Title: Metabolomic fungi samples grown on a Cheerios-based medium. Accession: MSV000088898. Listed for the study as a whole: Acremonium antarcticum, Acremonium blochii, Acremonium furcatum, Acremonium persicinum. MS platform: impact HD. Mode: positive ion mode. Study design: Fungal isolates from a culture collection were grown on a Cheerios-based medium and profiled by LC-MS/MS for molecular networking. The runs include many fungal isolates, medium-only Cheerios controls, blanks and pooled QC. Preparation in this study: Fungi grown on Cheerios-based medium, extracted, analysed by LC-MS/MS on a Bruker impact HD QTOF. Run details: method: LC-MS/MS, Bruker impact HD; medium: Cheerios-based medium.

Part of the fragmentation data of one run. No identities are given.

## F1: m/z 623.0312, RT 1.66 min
MZ = 290.927; 291.937; 331.951; 393.969; 395.969; 413.977; 455.984; 475.991; 477.988; 540.004; 541.008; 558.015; 559.016; 623.033
norm. int. = 7; 8; 13; 13; 9; 9; 14; 17; 33; 62; 14; 20; 6; 100

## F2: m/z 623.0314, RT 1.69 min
MZ = 125.987; 290.924; 331.955; 393.968; 413.980; 414.967; 415.973; 455.987; 475.991; 477.993; 540.008; 541.007; 558.016; 623.033
norm. int. = 7; 8; 10; 13; 12; 6; 10; 17; 18; 27; 71; 23; 21; 100

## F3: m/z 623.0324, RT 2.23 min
MZ = 206.964; 331.948; 373.964; 391.976; 393.970; 413.975; 415.972; 455.991; 475.992; 477.986; 540.004; 541.011; 558.011; 623.031
norm. int. = 5; 5; 6; 7; 17; 12; 6; 17; 23; 31; 80; 10; 27; 100

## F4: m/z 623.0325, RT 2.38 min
MZ = 311.948; 331.952; 337.105; 353.954; 393.974; 413.977; 455.987; 457.977; 475.995; 477.987; 540.005; 541.006; 558.022; 623.030
norm. int. = 9; 11; 8; 8; 14; 16; 11; 11; 25; 39; 99; 10; 29; 100

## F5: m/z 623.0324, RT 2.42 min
MZ = 291.939; 331.954; 351.964; 353.958; 393.971; 413.978; 415.976; 455.985; 475.992; 477.986; 540.010; 541.012; 558.018; 623.031
norm. int. = 6; 6; 5; 7; 6; 10; 9; 12; 15; 15; 70; 11; 20; 100

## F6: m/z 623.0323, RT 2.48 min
MZ = 125.990; 331.955; 353.952; 393.971; 395.972; 413.973; 415.974; 455.986; 475.990; 477.990; 540.006; 541.008; 558.014; 623.028
norm. int. = 11; 9; 8; 16; 8; 13; 8; 20; 28; 38; 100; 11; 30; 88

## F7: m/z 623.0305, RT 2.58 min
MZ = 292.923; 331.954; 353.956; 393.974; 413.974; 415.975; 455.989; 457.989; 475.991; 477.991; 540.004; 541.009; 558.016; 623.032
norm. int. = 8; 9; 8; 10; 20; 8; 16; 8; 16; 35; 99; 9; 18; 100

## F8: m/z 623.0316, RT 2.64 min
MZ = 309.950; 331.953; 351.962; 393.967; 413.979; 415.968; 455.990; 475.991; 477.990; 540.002; 541.010; 558.018; 559.023; 623.032
norm. int. = 5; 12; 6; 12; 12; 10; 13; 12; 26; 85; 9; 27; 8; 100

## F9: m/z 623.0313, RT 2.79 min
MZ = 125.990; 269.936; 331.954; 373.967; 393.972; 413.971; 415.966; 455.987; 475.990; 477.990; 540.007; 541.016; 558.016; 623.032
norm. int. = 7; 8; 12; 7; 17; 11; 19; 25; 27; 35; 100; 7; 24; 85

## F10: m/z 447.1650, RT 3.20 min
MZ = 97.060; 183.028; 189.052; 197.080; 217.050; 221.114; 235.095; 237.107; 271.096; 272.103; 273.111; 274.115; 357.138
norm. int. = 3; 4; 6; 3; 11; 4; 2; 2; 10; 2; 100; 19; 2

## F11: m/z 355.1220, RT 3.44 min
MZ = 149.057; 165.088; 177.053; 178.057; 179.064; 187.114; 191.068; 197.092; 200.082; 213.093; 215.106; 231.101; 233.117; 234.120
norm. int. = 6; 4; 100; 8; 4; 4; 8; 4; 4; 6; 12; 5; 67; 8

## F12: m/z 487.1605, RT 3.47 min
MZ = 209.042; 219.099; 221.042; 222.049; 223.057; 233.116; 277.105; 278.114; 279.124; 313.069; 314.077; 369.133; 370.133; 397.163
norm. int. = 15; 20; 30; 25; 21; 20; 25; 52; 14; 37; 15; 100; 27; 13
